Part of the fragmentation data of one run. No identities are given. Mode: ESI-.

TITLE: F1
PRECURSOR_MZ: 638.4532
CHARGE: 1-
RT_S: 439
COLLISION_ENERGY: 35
mass/charge	INTENSITY %
638.454	100
244.954	12
311.063	11
174.956	11
101.121	10
270.319	10
534.204	10
585.039	9
92.888	9
123.158	9

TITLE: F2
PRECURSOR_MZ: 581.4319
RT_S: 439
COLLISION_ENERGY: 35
mass/charge	INTENSITY %
581.431	100
501.845	18
242.097	18
201.087	18
75.970	14

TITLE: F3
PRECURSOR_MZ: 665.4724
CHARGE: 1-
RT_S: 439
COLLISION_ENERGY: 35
mass/charge	INTENSITY %
207.259	100
528.916	95
240.023	89
435.409	87
305.781	87
85.036	86
180.780	85
287.023	81

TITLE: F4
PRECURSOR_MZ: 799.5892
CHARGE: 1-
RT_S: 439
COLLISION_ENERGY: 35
mass/charge	INTENSITY %
799.589	100
761.611	85
763.619	77
536.478	40
112.985	36
518.464	32
494.916	27
648.318	25
488.042	21
105.975	13

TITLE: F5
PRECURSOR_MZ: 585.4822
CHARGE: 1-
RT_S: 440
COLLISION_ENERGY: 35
mass/charge	INTENSITY %
139.006	100
340.829	52
359.200	49
549.578	46
155.903	45
502.805	45
577.641	44
361.156	44
115.156	41
170.877	39
117.107	39

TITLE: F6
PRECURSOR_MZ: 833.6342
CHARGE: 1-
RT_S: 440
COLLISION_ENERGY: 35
mass/charge	INTENSITY %
787.629	100
544.482	27
562.493	24
592.504	18
787.448	9
787.708	6
530.469	6
539.150	4
655.550	4
260.954	4
226.265	4
126.969	3
168.113	3
112.985	2

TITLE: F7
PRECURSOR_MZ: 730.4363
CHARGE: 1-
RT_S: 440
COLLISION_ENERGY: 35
mass/charge	INTENSITY %
685.439	100
553.341	64
595.389	53
463.291	44
462.290	28
552.338	18
375.239	12
100.934	10
481.300	8
158.833	7
657.523	7
649.603	7
724.794	7
409.854	7
184.127	6
87.090	5

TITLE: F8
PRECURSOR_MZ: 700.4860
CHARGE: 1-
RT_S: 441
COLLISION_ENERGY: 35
mass/charge	INTENSITY %
267.232	100
570.083	53
255.233	49
690.948	48
352.169	47
110.867	46
465.944	46
644.209	46
432.301	44
283.909	43
180.930	42
107.094	41
260.064	40
354.344	40

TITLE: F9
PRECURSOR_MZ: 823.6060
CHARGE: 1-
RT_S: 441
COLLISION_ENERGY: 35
mass/charge	INTENSITY %
787.631	100
823.603	76
777.534	57
544.481	40
562.492	38
298.757	24
427.868	21
213.908	21
285.805	20
253.049	20
122.105	13

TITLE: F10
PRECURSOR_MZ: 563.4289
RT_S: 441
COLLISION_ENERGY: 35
mass/charge	INTENSITY %
563.430	100
100.933	16
538.027	10
158.975	10
465.021	9
151.139	9
473.068	9
286.210	9
263.113	8
98.101	8
177.810	8

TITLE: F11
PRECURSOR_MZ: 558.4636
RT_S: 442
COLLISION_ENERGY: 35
mass/charge	INTENSITY %
365.691	100
551.093	87
110.975	79
381.729	76
226.008	75

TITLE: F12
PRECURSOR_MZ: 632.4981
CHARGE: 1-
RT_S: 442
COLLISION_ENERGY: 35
mass/charge	INTENSITY %
587.497	100
541.455	20
178.995	19
148.159	18
362.802	16
129.998	16

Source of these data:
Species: Homo sapiens
Acquired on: Obitrap ID-X Tribrid
Study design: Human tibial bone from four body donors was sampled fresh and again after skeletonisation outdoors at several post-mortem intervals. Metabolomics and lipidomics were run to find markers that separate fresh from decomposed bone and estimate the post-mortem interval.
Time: 834 days post-mortem
Method: HILIC, negative ESI, metabolomics
Clinical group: deceased body donor
Material: tibial bone
Decomposition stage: Skeletonised
Project: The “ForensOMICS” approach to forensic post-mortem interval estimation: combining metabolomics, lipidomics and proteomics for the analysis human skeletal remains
